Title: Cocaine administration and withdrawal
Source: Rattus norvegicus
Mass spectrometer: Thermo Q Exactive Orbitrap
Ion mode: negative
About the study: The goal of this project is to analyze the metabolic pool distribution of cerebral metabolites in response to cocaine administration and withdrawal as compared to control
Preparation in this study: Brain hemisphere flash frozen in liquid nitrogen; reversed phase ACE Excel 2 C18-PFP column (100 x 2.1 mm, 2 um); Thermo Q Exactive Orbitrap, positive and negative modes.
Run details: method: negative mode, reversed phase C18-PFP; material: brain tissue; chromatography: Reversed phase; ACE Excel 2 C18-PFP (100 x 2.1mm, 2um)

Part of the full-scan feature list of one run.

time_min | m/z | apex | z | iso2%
0.93 | 229.1 | 6.6e3 | - | -
0.93 | 309.1 | 5.5e3 | - | -
0.94 | 265.2 | 2.5e4 | - | -
0.94 | 352.1 | 8.7e3 | - | -
0.94 | 294.2 | 7.5e3 | - | -
0.94 | 462.0 | 7.1e3 | 1 | 13
0.94 | 867.2 | 2.0e4 | 1 | 13
0.94 | 357.1 | 1.9e4 | - | -
0.94 | 275.2 | 7.7e3 | - | -
0.94 | 290.2 | 5.9e3 | - | -
0.94 | 392.6 | 5.9e3 | - | -
0.95 | 263.1 | 1.8e4 | - | -
0.95 | 167.0 | 1.6e4 | - | -
0.95 | 949.1 | 1.2e4 | 1 | -
0.95 | 441.2 | 7.0e3 | - | -
0.95 | 480.1 | 5.6e3 | 1 | -
0.95 | 567.0 | 5.4e3 | 1 | -
0.96 | 123.0 | 1.5e4 | - | -
0.96 | 589.1 | 8.5e3 | 1 | -
0.96 | 205.0 | 8.2e3 | - | -
0.96 | 501.9 | 7.6e3 | - | -
0.97 | 372.1 | 3.6e4 | 1 | -
0.97 | 305.1 | 3.5e4 | 1 | -
0.97 | 245.1 | 1.8e4 | 1 | -
0.97 | 187.1 | 1.3e4 | 1 | -
0.98 | 243.0 | 2.3e4 | 1 | -
0.99 | 363.1 | 4.0e4 | 1 | 5
0.99 | 413.2 | 1.8e4 | - | -
0.99 | 872.8 | 1.2e4 | 1 | -
0.99 | 342.1 | 7.1e3 | 1 | -
1.00 | 303.0 | 3.6e4 | - | -
1.00 | 147.0 | 3.1e4 | - | -
1.00 | 110.9 | 2.4e4 | - | -
1.01 | 249.0 | 1.1e4 | 1 | -
1.01 | 501.2 | 6.5e3 | 1 | 29
1.02 | 925.2 | 2.6e4 | 1 | 15
1.02 | 262.1 | 1.3e4 | 1 | -
1.02 | 767.0 | 1.3e4 | 1 | -
1.02 | 230.2 | 8.1e3 | - | -
1.02 | 299.2 | 6.3e3 | - | -
1.03 | 300.1 | 9.1e3 | 1 | -
1.03 | 197.0 | 7.0e3 | - | -
1.04 | 978.3 | 3.3e4 | - | -
1.04 | 631.1 | 2.9e4 | 1 | 18
1.04 | 397.1 | 1.9e4 | 1 | 11
1.04 | 271.0 | 1.1e4 | - | -
1.04 | 245.2 | 8.8e3 | - | -
1.04 | 154.0 | 7.9e3 | - | -
1.04 | 330.2 | 5.9e3 | - | -
1.05 | 253.1 | 2.2e4 | - | -
1.05 | 121.0 | 1.9e4 | - | -
1.05 | 976.0 | 1.3e4 | 1 | -
1.05 | 628.1 | 1.0e4 | - | -
1.05 | 447.1 | 8.2e3 | 1 | -
1.05 | 337.1 | 7.1e3 | - | -
1.05 | 149.0 | 7.0e3 | - | -
1.05 | 145.1 | 1.8e4 | - | -
1.05 | 217.0 | 1.3e4 | - | -
1.05 | 533.1 | 1.2e4 | 1 | 9
1.05 | 402.1 | 5.9e3 | 1 | -
1.07 | 242.0 | 3.9e4 | - | -
1.08 | 254.1 | 1.9e4 | - | -
1.08 | 165.0 | 2.7e4 | 1 | -
1.11 | 269.2 | 2.0e4 | 1 | -
1.12 | 309.1 | 1.2e4 | 1 | -
1.12 | 286.0 | 1.5e4 | 1 | -
1.13 | 355.1 | 2.4e4 | 1 | -
1.13 | 346.1 | 1.7e4 | 1 | -
1.13 | 168.1 | 1.5e4 | - | -
1.13 | 632.1 | 1.3e4 | 1 | 11
1.13 | 322.2 | 7.8e3 | - | -
1.14 | 276.1 | 2.1e4 | 1 | -
1.14 | 577.2 | 2.0e4 | 1 | 9
1.15 | 233.1 | 1.2e4 | - | -
1.15 | 300.2 | 7.2e3 | - | -
1.17 | 929.1 | 8.9e3 | 1 | 17
1.17 | 361.1 | 5.7e3 | 1 | -
1.18 | 494.2 | 3.8e4 | 1 | -
1.18 | 359.1 | 1.8e4 | 1 | -
1.18 | 161.0 | 8.7e3 | - | -
1.18 | 287.1 | 7.9e3 | - | -
1.19 | 216.1 | 8.5e3 | 1 | -
1.19 | 244.1 | 6.2e3 | - | -
1.20 | 413.2 | 1.3e4 | 1 | -
1.20 | 316.0 | 8.9e3 | - | -
1.20 | 203.2 | 6.0e3 | - | -
1.20 | 358.1 | 3.5e4 | - | -
1.20 | 368.2 | 7.0e3 | 1 | -
1.20 | 306.2 | 6.6e3 | 1 | -
1.20 | 219.1 | 6.4e3 | - | -
1.21 | 235.0 | 1.0e4 | - | -
1.23 | 191.1 | 2.0e4 | - | -
1.24 | 469.2 | 7.3e3 | 1 | 20
1.24 | 192.1 | 5.9e3 | - | -
1.24 | 236.1 | 2.8e4 | 1 | -
1.24 | 329.1 | 1.0e4 | - | -
1.24 | 162.1 | 8.9e3 | - | -
1.24 | 299.1 | 7.9e3 | - | -
1.24 | 485.2 | 6.9e3 | 1 | 16
1.24 | 277.2 | 6.7e3 | - | -
1.25 | 465.9 | 2.4e4 | 1 | -
1.26 | 446.3 | 9.9e3 | - | -
1.28 | 461.3 | 1.0e4 | 1 | -
1.28 | 230.1 | 6.1e3 | - | -
1.28 | 243.1 | 2.1e4 | 1 | -
1.29 | 575.3 | 3.2e4 | 1 | 7
1.29 | 335.1 | 1.1e4 | 1 | 24
1.29 | 413.2 | 8.5e3 | - | -
1.31 | 398.2 | 2.2e4 | - | -
1.31 | 342.2 | 1.4e4 | 1 | -
1.31 | 137.0 | 8.9e3 | - | -
1.31 | 215.2 | 7.6e3 | - | -
1.32 | 273.1 | 3.0e4 | 1 | 17
1.32 | 470.2 | 5.4e3 | - | -
1.32 | 656.3 | 2.4e4 | 1 | -
1.32 | 370.2 | 1.9e4 | 1 | 14
1.32 | 473.1 | 1.2e4 | - | -
1.32 | 510.1 | 8.0e3 | - | -
1.33 | 491.3 | 6.3e3 | 1 | -
1.33 | 733.3 | 5.9e3 | 1 | -
1.34 | 883.7 | 8.5e3 | - | -
1.35 | 819.9 | 3.1e4 | - | -
1.35 | 224.1 | 3.0e4 | 1 | 8
1.35 | 503.0 | 1.3e4 | - | -
1.35 | 148.1 | 8.3e3 | - | -
1.35 | 841.5 | 6.1e3 | 1 | -
1.36 | 901.0 | 2.9e4 | - | -
1.36 | 399.2 | 2.4e4 | 1 | -
1.36 | 581.3 | 1.3e4 | 1 | -
1.36 | 188.1 | 1.1e4 | - | -
1.36 | 842.0 | 8.6e3 | - | -
1.36 | 379.2 | 8.1e3 | - | -
1.36 | 957.7 | 7.2e3 | - | -
1.36 | 401.2 | 3.3e4 | 1 | -
1.36 | 266.1 | 3.1e4 | 1 | -
1.36 | 662.0 | 1.5e4 | 1 | -
1.36 | 358.2 | 1.3e4 | - | -
1.36 | 923.0 | 8.9e3 | - | -
1.37 | 274.1 | 3.2e4 | 1 | -
1.37 | 922.2 | 9.4e3 | - | -
1.37 | 983.1 | 8.2e3 | 1 | -
1.37 | 359.3 | 7.2e3 | - | -
1.37 | 272.1 | 7.1e3 | - | -
1.38 | 352.2 | 1.4e4 | 1 | -
1.38 | 237.1 | 8.8e3 | - | -
1.38 | 472.2 | 6.0e3 | 1 | -
1.38 | 215.1 | 5.9e3 | - | -
1.38 | 481.0 | 1.3e4 | 1 | -
1.38 | 433.4 | 9.3e3 | - | -
1.38 | 303.0 | 9.1e3 | - | -
1.38 | 269.1 | 8.0e3 | - | -
1.38 | 469.1 | 6.5e3 | - | -
1.38 | 495.2 | 6.0e3 | - | -
1.38 | 332.1 | 5.3e3 | - | -
1.39 | 155.1 | 1.0e4 | - | -
1.39 | 306.1 | 8.9e3 | - | -
1.39 | 384.1 | 7.4e3 | - | -
1.39 | 341.0 | 6.9e3 | - | -
1.39 | 520.0 | 6.8e3 | - | -
1.39 | 200.2 | 5.9e3 | - | -
1.39 | 268.0 | 5.6e3 | - | -
1.39 | 178.3 | 5.5e3 | - | -
1.40 | 386.2 | 3.9e4 | 1 | -
1.40 | 281.2 | 3.2e4 | 1 | -
1.40 | 370.2 | 8.5e3 | - | -
1.40 | 464.9 | 8.1e3 | - | -
1.40 | 197.1 | 7.8e3 | - | -
1.40 | 264.1 | 6.9e3 | - | -
1.40 | 329.1 | 2.7e4 | 1 | -
1.40 | 423.0 | 2.0e4 | - | -
1.40 | 179.1 | 1.5e4 | - | -
1.40 | 424.1 | 9.2e3 | 1 | -
1.41 | 381.2 | 3.4e4 | 1 | -
1.41 | 404.1 | 1.5e4 | 1 | -
1.41 | 344.2 | 8.5e3 | - | -
1.41 | 173.1 | 6.1e3 | - | -
1.41 | 298.2 | 5.9e3 | - | -
1.42 | 310.1 | 2.3e4 | 1 | -
1.42 | 436.4 | 2.2e4 | - | -
1.42 | 116.1 | 1.9e4 | - | -
1.42 | 342.1 | 1.1e4 | - | -
1.42 | 528.9 | 9.1e3 | - | -
1.42 | 561.1 | 5.4e3 | - | -
1.42 | 146.1 | 8.7e3 | - | -
1.42 | 461.3 | 7.6e3 | - | -
1.42 | 140.1 | 6.5e3 | - | -
1.42 | 547.2 | 6.4e3 | - | -
1.42 | 88.1 | 6.3e3 | - | -
1.43 | 380.2 | 2.9e4 | - | -
1.43 | 374.2 | 2.5e4 | - | -
1.43 | 302.1 | 2.0e4 | - | -
1.43 | 476.1 | 1.8e4 | - | -
1.44 | 160.1 | 1.8e4 | - | -
1.44 | 435.2 | 1.7e4 | - | -
1.44 | 422.2 | 1.2e4 | - | -
1.44 | 371.2 | 6.5e3 | - | -
1.45 | 290.1 | 2.1e4 | 1 | -
1.45 | 454.1 | 1.3e4 | 1 | 18
1.45 | 201.2 | 7.6e3 | - | -
1.45 | 622.2 | 7.4e3 | - | -
1.45 | 351.1 | 6.6e3 | - | -
1.45 | 490.1 | 6.3e3 | - | -
1.45 | 520.3 | 5.4e3 | - | -
1.46 | 224.1 | 1.7e4 | 1 | -
1.46 | 317.2 | 1.0e4 | - | -
1.46 | 472.1 | 5.6e3 | - | -
1.46 | 453.2 | 2.1e4 | - | -
1.46 | 494.8 | 2.1e4 | 1 | 16
1.46 | 483.9 | 2.0e4 | 1 | -
1.46 | 400.2 | 1.3e4 | 1 | -
1.46 | 272.2 | 1.2e4 | - | -
1.46 | 473.0 | 6.8e3 | - | -
1.46 | 355.1 | 6.7e3 | - | -
1.46 | 482.1 | 5.9e3 | - | -
1.47 | 506.2 | 9.3e3 | 1 | -
1.47 | 345.1 | 6.4e3 | - | -
1.47 | 394.1 | 6.3e3 | - | -
1.48 | 167.1 | 2.5e4 | 1 | -
1.48 | 440.2 | 6.6e3 | - | -
1.49 | 324.1 | 3.4e4 | 1 | -
1.49 | 221.2 | 3.3e4 | - | -
1.49 | 350.1 | 2.0e4 | - | -
1.49 | 219.1 | 1.3e4 | - | -
1.49 | 465.2 | 1.2e4 | 1 | -
1.49 | 541.2 | 6.8e3 | - | -
1.49 | 650.1 | 9.6e3 | 1 | -
1.49 | 629.0 | 8.7e3 | 1 | -
1.49 | 141.1 | 8.5e3 | - | -
1.49 | 289.1 | 6.6e3 | - | -
1.50 | 206.1 | 2.2e4 | - | -
1.50 | 622.0 | 2.1e4 | 1 | 14
1.50 | 688.4 | 1.9e4 | 1 | -
1.50 | 301.1 | 1.1e4 | - | -
1.50 | 419.1 | 9.3e3 | - | -
1.50 | 475.2 | 8.2e3 | - | -
1.50 | 239.2 | 7.5e3 | - | -
1.50 | 690.3 | 7.0e3 | 1 | 25
1.50 | 438.1 | 5.6e3 | - | -
1.51 | 274.1 | 3.1e4 | - | -
1.51 | 259.2 | 2.3e4 | - | -
1.51 | 302.1 | 1.6e4 | - | -
1.51 | 460.2 | 1.4e4 | 1 | -
1.51 | 389.1 | 1.0e4 | 1 | -
1.51 | 385.3 | 9.7e3 | - | -
1.51 | 229.2 | 9.4e3 | 1 | -
1.51 | 700.2 | 8.9e3 | - | -
1.51 | 574.2 | 5.6e3 | - | -
1.52 | 257.1 | 2.7e4 | 1 | -
1.52 | 476.3 | 2.1e4 | 1 | -
1.52 | 680.0 | 1.7e4 | 1 | -
1.52 | 305.2 | 1.3e4 | - | -
1.52 | 503.2 | 1.2e4 | 1 | -
1.52 | 311.0 | 9.2e3 | - | -
1.52 | 228.2 | 6.3e3 | - | -
1.52 | 605.1 | 5.7e3 | - | -
1.52 | 736.0 | 2.5e4 | 1 | -
1.52 | 451.0 | 1.8e4 | 1 | -
1.52 | 682.1 | 1.0e4 | 1 | -
1.52 | 606.1 | 8.3e3 | 1 | -
1.52 | 685.2 | 7.7e3 | - | -
1.52 | 468.3 | 7.1e3 | - | -
1.52 | 755.9 | 7.0e3 | - | -
1.52 | 711.1 | 6.6e3 | - | -
1.52 | 627.1 | 6.2e3 | 1 | -
1.52 | 813.2 | 6.0e3 | - | -
1.53 | 567.2 | 3.0e4 | 1 | -
1.53 | 835.1 | 2.3e4 | - | -
1.53 | 444.1 | 1.3e4 | - | -
1.53 | 279.1 | 9.4e3 | - | -
1.53 | 754.2 | 8.8e3 | - | -
1.53 | 317.1 | 7.3e3 | - | -
1.54 | 551.0 | 3.4e4 | 1 | 10
1.54 | 330.1 | 2.4e4 | 1 | -
1.54 | 542.3 | 1.9e4 | - | -
1.54 | 712.1 | 1.1e4 | - | -
1.54 | 251.1 | 9.8e3 | - | -
1.54 | 241.2 | 5.5e3 | - | -
1.54 | 543.9 | 1.3e4 | - | -
1.54 | 301.1 | 1.1e4 | - | -
1.54 | 865.7 | 8.1e3 | - | -
1.54 | 557.3 | 7.7e3 | - | -
1.55 | 859.0 | 3.0e4 | - | -
1.55 | 420.2 | 2.5e4 | 1 | -
1.55 | 743.9 | 1.3e4 | - | -
1.55 | 964.7 | 7.5e3 | - | -
1.55 | 825.1 | 6.9e3 | - | -
1.56 | 591.2 | 3.4e4 | 1 | -
1.56 | 229.1 | 2.5e4 | 1 | -
1.57 | 372.1 | 2.8e4 | 1 | 17
1.57 | 664.0 | 1.8e4 | 1 | -
1.57 | 753.1 | 1.6e4 | - | -
1.57 | 393.2 | 1.5e4 | - | -
1.57 | 762.1 | 1.4e4 | 1 | 19
1.57 | 655.9 | 7.3e3 | - | -
1.57 | 264.1 | 6.7e3 | - | -
1.57 | 610.0 | 5.7e3 | - | -
1.57 | 369.2 | 1.5e4 | - | -
1.57 | 243.1 | 1.4e4 | - | -
1.57 | 378.2 | 1.0e4 | - | -
1.57 | 663.2 | 8.1e3 | - | -
1.57 | 873.9 | 7.4e3 | 1 | -
1.57 | 946.9 | 7.3e3 | 1 | -
1.57 | 409.2 | 6.0e3 | 1 | -
1.58 | 825.0 | 2.1e4 | 1 | 22
1.58 | 170.1 | 1.8e4 | - | -
1.58 | 288.1 | 8.6e3 | - | -
1.58 | 934.9 | 6.0e3 | - | -
1.58 | 611.0 | 5.9e3 | - | -
1.59 | 694.9 | 3.6e4 | 1 | -
1.59 | 978.0 | 2.7e4 | - | -
1.59 | 768.9 | 1.9e4 | 1 | 21
1.59 | 896.0 | 1.3e4 | 1 | -
1.59 | 453.3 | 1.1e4 | - | -
1.59 | 326.1 | 9.6e3 | - | -
1.59 | 881.9 | 7.4e3 | 1 | -
1.59 | 141.2 | 7.0e3 | - | -
1.59 | 977.3 | 6.8e3 | - | -
1.60 | 316.2 | 1.4e4 | - | -
1.60 | 330.2 | 1.1e4 | - | -
1.60 | 134.1 | 5.6e3 | - | -
1.60 | 949.0 | 5.4e3 | - | -
1.61 | 383.2 | 2.2e4 | 1 | -
1.61 | 327.2 | 1.5e4 | - | -
1.61 | 228.1 | 1.1e4 | - | -
1.61 | 435.2 | 1.3e4 | 1 | -
1.61 | 256.2 | 9.9e3 | - | -
1.61 | 341.1 | 8.7e3 | 1 | -
1.61 | 876.4 | 6.0e3 | 1 | -
1.62 | 245.0 | 1.9e4 | 1 | -
1.62 | 393.1 | 1.5e4 | - | -
1.62 | 419.2 | 1.3e4 | - | -
1.62 | 325.2 | 9.5e3 | - | -
1.62 | 162.1 | 7.2e3 | - | -
1.62 | 434.2 | 6.4e3 | - | -
1.63 | 542.3 | 1.9e4 | 1 | -
1.63 | 590.1 | 1.5e4 | - | -
1.63 | 445.2 | 9.6e3 | - | -
1.63 | 291.2 | 7.4e3 | - | -
1.63 | 454.2 | 6.9e3 | - | -
1.63 | 137.1 | 6.4e3 | - | -
1.64 | 677.3 | 1.0e4 | 1 | -
1.64 | 386.2 | 8.8e3 | - | -
1.64 | 442.1 | 7.4e3 | - | -
1.64 | 164.0 | 2.3e4 | - | -
1.64 | 316.1 | 2.2e4 | 1 | -
1.64 | 650.2 | 1.4e4 | 1 | -
1.64 | 274.2 | 1.3e4 | - | -
1.65 | 464.1 | 1.4e4 | 1 | -
1.65 | 192.1 | 8.2e3 | - | -
1.65 | 407.2 | 5.8e3 | - | -
1.66 | 269.1 | 1.3e4 | 1 | -
1.66 | 418.3 | 8.2e3 | - | -
1.66 | 232.2 | 6.3e3 | - | -
1.66 | 174.1 | 6.1e3 | - | -
1.66 | 240.1 | 5.7e3 | - | -
1.67 | 176.1 | 3.7e4 | 1 | -
1.67 | 266.2 | 1.8e4 | - | -
1.67 | 475.2 | 1.4e4 | 1 | -
1.67 | 520.1 | 1.2e4 | - | -
1.67 | 175.1 | 9.0e3 | - | -
1.67 | 955.5 | 8.4e3 | - | -
1.67 | 500.1 | 8.2e3 | - | -
1.67 | 466.3 | 7.0e3 | - | -
1.67 | 346.1 | 6.5e3 | 1 | -
1.67 | 501.1 | 5.8e3 | - | -
1.68 | 160.1 | 3.4e4 | 1 | -
1.68 | 259.1 | 1.9e4 | - | -
1.68 | 227.2 | 1.6e4 | 1 | -
1.68 | 129.1 | 1.2e4 | - | -
1.68 | 350.2 | 7.7e3 | - | -
1.68 | 488.1 | 2.8e4 | 1 | -
1.68 | 263.2 | 8.3e3 | - | -
1.68 | 207.1 | 7.8e3 | - | -
1.68 | 394.2 | 6.7e3 | - | -
1.69 | 314.1 | 2.0e4 | 1 | -
1.69 | 635.2 | 1.6e4 | - | -
1.69 | 229.2 | 1.6e4 | - | -
1.69 | 244.1 | 1.3e4 | - | -
1.69 | 684.0 | 6.5e3 | - | -
1.69 | 467.1 | 6.0e3 | - | -
1.69 | 608.1 | 5.7e3 | 1 | -
1.69 | 553.2 | 5.5e3 | - | -
1.70 | 477.0 | 3.1e4 | 1 | 9
1.70 | 194.0 | 2.4e4 | 1 | -
1.70 | 331.1 | 2.1e4 | 1 | 10
1.70 | 495.8 | 1.8e4 | - | -
1.70 | 274.1 | 1.2e4 | 1 | -
1.70 | 375.2 | 5.5e3 | - | -
1.71 | 257.1 | 2.0e4 | - | -
1.71 | 499.2 | 1.7e4 | - | -
1.71 | 256.2 | 1.5e4 | - | -
1.71 | 454.3 | 8.0e3 | - | -
1.71 | 125.1 | 7.3e3 | - | -
1.71 | 447.3 | 6.5e3 | 1 | -
1.71 | 278.2 | 6.4e3 | - | -
1.72 | 258.2 | 3.0e4 | - | -
1.72 | 281.2 | 1.1e4 | - | -
1.72 | 336.1 | 7.4e3 | - | -
1.72 | 288.1 | 3.6e4 | 1 | -
1.72 | 854.2 | 3.6e4 | 1 | 16
